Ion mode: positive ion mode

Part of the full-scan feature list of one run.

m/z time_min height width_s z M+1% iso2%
337.103 7.91 4.5e3 30 - - -
105.952 7.92 9.5e3 34 - - -
824.549 7.92 9.3e3 9 - - -
472.359 7.92 7.2e3 10 1 29 -
329.270 7.92 4.9e3 17 - - -
665.464 7.92 9.8e3 21 - - -
100.956 7.92 8.1e3 24 - - -
478.328 7.92 4.8e3 7 1 28 -
247.167 7.92 4.6e3 3 - - -
565.363 7.93 1.3e4 3 1 31 -
489.360 7.93 8.9e3 74 - - -
328.320 7.93 1.5e4 3 - - -
653.316 7.93 1.1e4 3 1 28 -
406.263 7.93 6.2e3 4 - - -
813.679 7.93 4.8e3 4 - - -
825.481 7.93 4.7e3 16 1 68 -
166.106 7.94 6.1e3 6 - - -
145.953 7.94 5.2e3 23 - - -
261.130 7.94 8.0e3 7 - - -
428.334 7.95 8.3e3 13 - - -
868.550 7.95 6.4e3 2 - - -
835.659 7.95 5.1e3 9 - - -
834.599 7.95 1.4e4 10 - - -
667.561 7.96 7.6e3 3 1 46 -
184.985 7.96 1.6e4 23 1 9 43
770.503 7.96 4.8e3 6 - - -
821.528 7.96 4.8e3 7 - - -
494.763 7.97 1.5e4 3 - - -
516.572 7.97 1.4e4 3 - - -
536.402 7.97 9.7e3 3 - - -
473.298 7.98 1.8e4 4 1 26 -
322.346 7.98 1.5e4 4 1 25 -
536.408 7.98 1.1e4 4 - - -
111.020 7.98 5.3e3 28 - - -
340.354 7.98 5.3e3 6 - - -
706.594 7.99 1.2e4 4 - - -
498.491 7.99 4.6e3 2 - - -
735.570 8.00 6.1e3 21 - - -
772.619 8.00 5.5e3 38 - - -
565.356 8.00 5.2e3 3 - - -
125.983 8.01 3.5e4 1 - - -
389.199 8.01 1.4e4 3 1 23 39
241.882 8.01 1.1e4 2 - - -
310.308 8.01 1.0e4 2 - - -
184.072 8.01 2.5e4 50 - - -
377.241 8.01 1.4e4 3 1 23 -
562.418 8.01 6.8e3 4 - - -
466.533 8.01 5.3e3 3 1 34 -
520.608 8.01 5.2e3 3 - - -
518.356 8.02 3.7e4 5 1 23 -
540.527 8.02 2.5e4 3 - - -
564.339 8.02 1.0e4 4 - - -
760.863 8.02 1.3e4 25 1 9 -
744.572 8.02 1.2e4 14 - - -
229.139 8.02 8.6e3 33 - - -
718.577 8.02 5.9e3 10 - - -
540.339 8.02 5.5e3 6 - - -
422.304 8.02 5.5e3 2 - - -
488.357 8.03 3.6e4 73 - - -
665.464 8.03 8.9e3 32 - - -
472.362 8.03 6.3e3 6 - - -
538.424 8.04 3.0e4 3 1 27 -
621.439 8.04 1.2e4 26 - - -
229.142 8.04 8.7e3 3 - - -
166.104 8.04 6.2e3 6 - - -
354.283 8.06 7.9e3 28 - - -
868.542 8.06 6.6e3 12 - - -
735.593 8.07 4.8e3 6 - - -
564.438 8.07 8.9e3 4 - - -
349.185 8.08 4.6e3 3 - - -
395.219 8.08 3.4e4 3 1 22 37
560.407 8.08 2.0e4 6 1 35 -
586.418 8.08 7.6e3 6 - - -
793.553 8.08 5.5e3 3 - - -
889.525 8.09 1.3e4 23 1 44 -
354.193 8.09 7.4e3 1 - - -
393.218 8.09 6.1e3 5 - - -
792.573 8.09 1.0e4 3 - - -
796.522 8.09 7.3e3 24 - - -
846.541 8.10 6.6e3 3 - - -
236.070 8.12 6.6e3 28 - - -
546.391 8.12 2.1e4 5 1 31 -
590.592 8.12 5.4e3 3 1 44 -
713.443 8.13 7.6e3 17 1 39 -
339.288 8.13 1.8e4 14 1 23 -
568.373 8.13 1.1e4 4 - - -
793.566 8.13 8.3e3 4 - - -
729.589 8.13 6.7e3 7 - - -
670.418 8.13 6.0e3 6 - - -
341.177 8.13 5.2e3 5 - - -
561.405 8.13 5.1e3 3 - - -
850.552 8.14 3.6e4 7 1 38 16
725.829 8.14 2.8e4 3 1 9 -
820.524 8.14 2.4e4 8 1 42 39
816.585 8.14 2.0e4 3 1 30 -
856.577 8.14 1.9e4 4 1 35 -
380.208 8.14 1.9e4 5 1 24 40
681.576 8.14 1.7e4 3 1 44 -
469.229 8.14 1.4e4 3 1 24 -
742.538 8.14 1.3e4 7 1 25 -
818.598 8.14 1.1e4 4 1 31 -
750.538 8.14 1.1e4 22 1 42 -
848.542 8.14 9.7e3 7 1 36 -
795.590 8.14 9.4e3 4 - - -
846.531 8.14 8.7e3 8 1 32 -
378.207 8.14 8.1e3 5 1 24 -
749.493 8.14 7.3e3 3 - - -
783.212 8.14 6.8e3 3 - - -
780.833 8.14 5.4e3 3 - - -
638.449 8.14 5.4e3 6 - - -
764.547 8.14 4.6e3 3 - - -
872.536 8.14 3.3e4 7 1 42 18
752.526 8.14 2.9e4 4 - - -
794.576 8.14 2.9e4 3 1 34 48
753.583 8.14 2.8e4 3 - - -
792.577 8.14 2.3e4 4 - - -
783.074 8.14 2.3e4 3 1 8 -
798.538 8.14 2.2e4 19 - - -
876.566 8.14 2.2e4 6 1 39 20
790.565 8.14 2.1e4 3 1 26 -
740.553 8.14 2.1e4 3 - - -
745.476 8.14 2.0e4 3 1 72 -
802.524 8.14 2.0e4 3 1 49 -
666.480 8.14 1.8e4 3 1 55 26
741.535 8.14 1.7e4 12 - - -
824.542 8.14 1.5e4 7 1 31 20
814.571 8.14 1.3e4 3 1 18 -
836.611 8.14 1.3e4 4 1 23 13
858.592 8.14 1.0e4 4 - - -
805.061 8.14 1.0e4 2 - - -
854.561 8.14 9.5e3 4 1 36 -
772.506 8.14 8.7e3 9 1 66 -
247.241 8.14 8.5e3 3 - - -
771.502 8.14 7.7e3 7 - - -
599.499 8.14 7.6e3 8 1 39 -
898.551 8.14 7.3e3 7 1 39 -
283.261 8.14 6.8e3 4 - - -
805.838 8.14 6.1e3 3 1 73 -
483.242 8.14 6.0e3 3 - - -
327.224 8.14 5.9e3 4 - - -
169.025 8.14 5.9e3 16 - - -
563.233 8.14 5.6e3 4 - - -
349.182 8.14 5.2e3 54 - - -
461.267 8.14 5.2e3 12 - - -
701.558 8.15 3.3e4 18 1 53 -
625.390 8.15 2.5e4 12 1 35 -
651.565 8.15 1.4e4 3 1 35 -
305.156 8.15 5.4e3 36 - - -
461.260 8.15 5.3e3 3 - - -
670.428 8.15 5.3e3 6 - - -
569.375 8.15 4.7e3 4 - - -
405.260 8.15 3.2e4 78 - - -
774.541 8.15 7.8e3 21 - - -
338.340 8.16 1.5e4 19 - - -
719.626 8.17 8.1e3 3 1 54 -
433.270 8.17 3.5e4 15 1 23 -
136.021 8.17 6.7e3 170 - - -
166.107 8.17 6.0e3 7 - - -
512.502 8.18 1.5e4 5 1 34 -
515.381 8.18 5.0e3 2 - - -
645.466 8.18 4.6e3 4 2 82 -
220.023 8.19 5.2e3 11 - - -
365.302 8.19 8.5e3 3 - - -
623.454 8.19 7.3e3 3 2 63 -
625.928 8.19 4.7e3 3 - - -
197.172 8.20 2.5e4 90 - - -
236.070 8.20 7.5e3 14 - - -
383.202 8.20 1.2e4 24 1 23 -
762.587 8.21 1.9e4 15 - - -
494.563 8.21 1.2e4 3 1 38 -
601.440 8.21 8.2e3 3 2 67 -
196.314 8.21 6.9e3 21 - - -
603.917 8.21 5.4e3 3 2 87 -
310.309 8.21 3.2e4 4 1 18 -
351.288 8.21 6.8e3 3 1 30 17
744.574 8.22 8.4e3 2 - - -
496.374 8.22 5.9e3 2 - - -
199.035 8.22 5.1e3 3 - - -
579.427 8.23 8.7e3 3 2 66 -
581.905 8.23 6.1e3 3 1 26 -
735.570 8.23 4.8e3 22 - - -
548.376 8.25 1.0e4 6 1 41 -
354.284 8.25 8.4e3 39 - - -
557.412 8.25 8.3e3 3 2 64 -
341.302 8.25 5.9e3 3 - - -
559.892 8.25 5.8e3 3 1 26 -
516.381 8.26 4.7e3 3 - - -
359.239 8.26 8.0e3 64 - - -
535.397 8.26 6.8e3 3 2 61 -
428.336 8.26 6.5e3 5 - - -
537.878 8.26 5.4e3 4 1 22 -
535.404 8.27 7.2e3 2 1 22 -
610.575 8.27 5.5e3 4 1 43 -
336.323 8.29 6.7e3 4 1 21 -
515.868 8.29 4.6e3 3 - - -
406.266 8.29 7.2e3 18 - - -
472.361 8.29 6.4e3 10 - - -
513.388 8.29 4.5e3 3 2 60 -
229.139 8.30 1.1e4 17 - - -
568.424 8.30 9.0e3 3 1 45 13
516.386 8.30 6.1e3 22 - - -
472.356 8.30 6.6e3 4 - - -
150.101 8.31 5.5e3 35 - - -
428.335 8.32 6.7e3 3 - - -
744.581 8.32 5.7e3 3 - - -
247.163 8.33 5.2e3 8 - - -
357.137 8.35 8.9e3 78 1 22 -
425.213 8.36 1.0e4 40 - - -
472.363 8.36 5.5e3 17 - - -
341.303 8.37 2.5e4 3 1 21 -
312.089 8.37 6.0e3 4 1 22 -
248.055 8.37 4.9e3 35 - - -
685.434 8.37 1.4e4 9 1 38 10
633.145 8.37 5.8e3 3 1 57 51
371.097 8.38 4.6e3 3 1 33 27
355.069 8.39 4.7e3 3 - - -
766.568 8.40 1.5e4 16 1 38 -
709.505 8.40 8.9e3 17 - - -
744.571 8.40 5.2e3 4 - - -
189.112 8.40 4.5e3 109 - - -
428.337 8.41 5.3e3 3 - - -
522.594 8.41 1.5e4 4 1 38 10
261.130 8.41 9.2e3 33 - - -
118.121 8.41 8.9e3 15 - - -
166.104 8.41 7.8e3 17 - - -
708.502 8.42 2.0e4 17 - - -
428.331 8.43 5.0e3 13 - - -
709.514 8.44 8.1e3 5 1 28 -
663.453 8.45 2.2e4 13 - - -
361.233 8.45 9.3e3 15 - - -
776.584 8.45 6.6e3 3 1 18 -
450.290 8.45 6.8e3 18 - - -
732.557 8.46 2.1e4 7 1 37 -
737.515 8.46 6.1e3 3 1 44 -
567.381 8.47 1.4e4 3 1 36 17
415.334 8.47 4.5e3 3 1 40 -
217.104 8.47 1.0e4 57 - - -
688.533 8.48 2.1e4 4 1 40 11
236.070 8.48 7.4e3 19 - - -
693.490 8.48 1.0e4 4 1 40 9
593.396 8.49 6.6e3 3 1 36 -
644.508 8.50 2.5e4 4 1 35 -
649.464 8.50 1.7e4 4 1 35 10
209.200 8.51 2.5e4 3 - - -
284.292 8.51 2.3e4 2 - - -
280.095 8.51 9.5e3 7 - - -
167.991 8.51 6.6e3 2 - - -
600.484 8.51 2.5e4 4 1 38 -
471.332 8.51 5.2e3 22 - - -
247.163 8.51 5.2e3 3 - - -
561.411 8.52 3.6e4 4 1 31 -
605.437 8.52 3.1e4 4 1 35 -
517.386 8.52 2.8e4 4 1 30 5
556.456 8.52 2.3e4 4 1 33 5
229.139 8.52 1.2e4 34 - - -
512.430 8.52 7.9e3 4 1 31 -
584.487 8.52 6.8e3 4 1 35 -
427.304 8.52 7.8e3 65 - - -
518.386 8.52 7.3e3 4 1 20 -
149.081 8.54 5.9e3 51 - - -
229.142 8.56 9.7e3 2 - - -
413.474 8.59 1.9e4 2 1 7 -
149.022 8.59 1.6e4 4 - - -
429.238 8.59 7.0e3 3 - - -
167.032 8.59 4.6e3 4 - - -
165.111 8.60 4.9e3 37 - - -
406.263 8.62 4.5e3 5 1 25 -
550.628 8.63 1.1e4 4 1 39 9
401.339 8.64 6.6e3 3 1 31 -
754.536 8.64 6.0e3 18 1 40 -
248.055 8.64 5.2e3 17 - - -
220.023 8.65 7.0e3 46 - - -
234.040 8.65 2.4e4 71 1 14 -
261.130 8.65 9.1e3 14 - - -
383.201 8.65 4.6e3 14 - - -
664.455 8.66 8.0e3 2 - - -
403.237 8.66 4.7e3 2 - - -
459.301 8.66 9.6e3 3 - - -
149.081 8.69 6.0e3 13 - - -
125.083 8.74 2.3e4 26 - - -
321.311 8.75 4.7e3 3 1 30 -
312.323 8.83 1.3e4 3 1 19 -
166.107 8.83 6.7e3 4 - - -
312.327 8.83 1.2e4 3 1 21 -
810.594 8.84 4.6e3 14 - - -
520.509 8.86 6.0e3 7 - - -
441.298 8.86 5.0e3 7 1 30 -
620.435 8.89 4.8e3 29 - - -
166.102 8.90 6.3e3 5 - - -
166.105 8.91 6.4e3 4 - - -
261.130 8.93 6.6e3 8 - - -
125.086 8.97 2.1e4 2 - - -
332.329 9.00 1.7e4 2 - - -
140.997 9.00 1.0e4 1 - - -
312.325 9.00 9.4e3 1 - - -
167.992 9.00 7.8e3 2 - - -
310.309 9.00 7.3e3 2 - - -
403.240 9.00 4.7e3 2 - - -
234.037 9.01 1.9e4 2 1 16 -
166.104 9.01 7.2e3 7 - - -
149.931 9.02 1.9e4 72 - - -
199.188 9.02 4.9e3 98 - - -
217.104 9.05 7.5e3 6 - - -
217.107 9.12 7.1e3 3 - - -
125.083 9.17 2.4e4 16 - - -
147.931 9.17 1.9e4 77 - - -
761.586 9.21 6.6e3 11 - - -
229.142 9.26 6.5e3 4 - - -
808.575 9.30 5.8e3 4 - - -
229.139 9.31 6.9e3 2 - - -
761.586 9.32 6.5e3 34 - - -
166.103 9.33 6.9e3 16 - - -
229.139 9.37 6.9e3 2 - - -
581.363 9.37 5.3e3 4 - - -
488.355 9.37 4.9e3 18 - - -
217.104 9.37 8.6e3 14 - - -
759.564 9.38 7.1e3 3 - - -
102.091 9.43 5.8e3 39 - - -
429.374 9.44 1.5e4 4 1 34 7
209.199 9.50 2.2e4 2 - - -
332.330 9.50 1.6e4 3 - - -
338.340 9.50 1.2e4 1 1 8 -
393.213 9.50 1.0e4 2 - - -
140.998 9.50 1.0e4 1 - - -
312.323 9.50 9.5e3 2 - - -
310.306 9.50 7.1e3 1 - - -
167.992 9.50 7.0e3 1 - - -
405.260 9.51 1.1e4 35 1 25 5
359.241 9.51 6.8e3 47 - - -
217.104 9.52 1.1e4 21 - - -
229.139 9.52 8.8e3 6 - - -
808.580 9.52 6.1e3 34 - - -
553.632 9.54 1.3e4 3 1 7 -
569.364 9.55 5.4e3 5 1 35 -
220.023 9.56 6.0e3 15 - - -
166.107 9.60 7.2e3 6 - - -
165.112 9.61 4.7e3 53 - - -
229.139 9.63 9.1e3 5 - - -
576.409 9.64 6.4e3 60 - - -
780.548 9.67 7.5e3 42 - - -
236.070 9.68 5.3e3 20 - - -
166.104 9.71 8.3e3 22 - - -
429.368 9.72 7.6e3 3 1 32 -
429.374 9.73 7.6e3 5 - - -
229.142 9.76 8.9e3 4 - - -
220.026 9.78 6.1e3 2 - - -
217.104 9.79 1.1e4 1 - - -
123.091 9.82 1.6e4 145 - - -
229.142 10.00 9.5e3 6 - - -
332.329 10.00 1.8e4 2 - - -
140.999 10.00 1.1e4 2 - - -
393.213 10.00 8.5e3 2 - - -
310.310 10.00 7.7e3 2 - - -
346.249 10.00 5.2e3 3 - - -
234.040 10.01 2.0e4 68 - - -
808.582 10.01 8.0e3 12 1 44 -
405.260 10.01 1.2e4 28 - - -
261.130 10.01 1.2e4 57 1 19 -
359.240 10.01 6.6e3 29 1 19 91
220.023 10.01 6.3e3 16 - - -
149.081 10.01 5.9e3 75 - - -
625.390 10.01 4.6e3 40 - - -
158.027 10.02 4.6e3 36 - - -
229.139 10.03 9.6e3 3 - - -
758.568 10.03 7.2e3 14 1 37 -
220.026 10.04 5.8e3 3 - - -
385.345 10.06 4.5e3 5 1 33 -
166.106 10.07 8.7e3 38 - - -
236.073 10.09 6.6e3 6 - - -
361.238 10.10 6.3e3 3 - - -
519.499 10.12 4.9e3 3 1 27 -
492.474 10.12 6.8e3 5 1 37 9
558.484 10.13 2.0e4 5 1 38 8
229.142 10.13 9.5e3 4 - - -
220.023 10.13 6.3e3 5 - - -
518.493 10.14 1.2e4 5 - - -
532.470 10.14 9.1e3 3 1 37 -
758.561 10.15 5.0e3 4 - - -
261.133 10.16 1.1e4 4 - - -
236.070 10.17 6.3e3 5 - - -
445.365 10.19 5.4e3 5 1 34 15
109.075 10.20 7.4e3 146 - - -
137.107 10.20 5.8e3 135 - - -
102.127 10.21 1.2e4 54 - - -
217.104 10.23 1.3e4 36 - - -
261.130 10.23 1.3e4 20 - - -
124.202 10.23 6.7e3 76 - - -
532.382 10.24 7.0e3 8 - - -
125.085 10.25 2.8e4 73 - - -
229.142 10.25 9.8e3 3 - - -
236.073 10.26 6.6e3 5 - - -
532.387 10.37 5.6e3 3 - - -
166.106 10.40 7.9e3 4 - - -
236.070 10.41 7.3e3 10 1 15 -
236.073 10.44 6.3e3 3 - - -
220.023 10.47 6.3e3 20 1 15 -
768.580 10.48 4.9e3 3 - - -
781.552 10.49 7.9e3 5 - - -
625.395 10.49 7.8e3 4 - - -
725.560 10.49 5.4e3 6 - - -
